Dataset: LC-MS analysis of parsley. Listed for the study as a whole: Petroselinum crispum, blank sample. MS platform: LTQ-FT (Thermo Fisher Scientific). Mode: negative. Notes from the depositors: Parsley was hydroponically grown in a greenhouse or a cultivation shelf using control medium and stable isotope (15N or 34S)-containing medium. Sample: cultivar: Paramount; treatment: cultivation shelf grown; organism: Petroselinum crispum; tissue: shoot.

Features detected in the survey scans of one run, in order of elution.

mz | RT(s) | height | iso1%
921.537 | 5835 | 2.1e4 | 61
823.485 | 5854 | 4.3e4 | 48
649.141 | 5860 | 2.3e4 | 36
845.484 | 5865 | 6.4e4 | 46
801.371 | 5865 | 2.3e4 | 41
804.506 | 5878 | 2.2e4 | 51
1089.799 | 5878 | 2.1e4 | 38
1088.797 | 5886 | 2.4e4 | -
727.427 | 5910 | 3.9e4 | 37
821.470 | 5921 | 3.2e4 | 44
681.422 | 5924 | 2.2e4 | 40
505.294 | 5935 | 2.7e4 | 25
801.517 | 5938 | 2.3e4 | 46
575.323 | 5953 | 4.1e4 | 36
661.411 | 5953 | 3.2e4 | 45
821.470 | 5964 | 1.1e5 | 46
587.323 | 5986 | 4.5e4 | 33
599.411 | 6008 | 2.9e4 | 43
635.380 | 6010 | 2.7e4 | 37
997.575 | 6013 | 5.2e4 | 55
804.506 | 6015 | 2.5e4 | 51
753.443 | 6018 | 1.1e5 | 34
707.438 | 6018 | 4.7e4 | 40
869.506 | 6018 | 2.1e4 | 49
480.970 | 6020 | 8.9e4 | 11
821.470 | 6022 | 7.3e4 | 45
677.406 | 6022 | 3.9e4 | 36
743.414 | 6022 | 2.1e4 | 50
271.228 | 6030 | 3.2e4 | -
271.228 | 6037 | 1.1e5 | 16
679.501 | 6037 | 3.4e4 | 31
765.443 | 6037 | 3.3e4 | 41
529.338 | 6042 | 4.4e4 | 26
519.310 | 6042 | 2.8e4 | 29
729.443 | 6047 | 2.1e4 | 39
412.307 | 6057 | 4.0e4 | 20
995.560 | 6057 | 2.4e4 | 59
821.470 | 6070 | 2.6e4 | 47
567.354 | 6073 | 2.8e4 | 28
891.452 | 6073 | 2.4e4 | 36
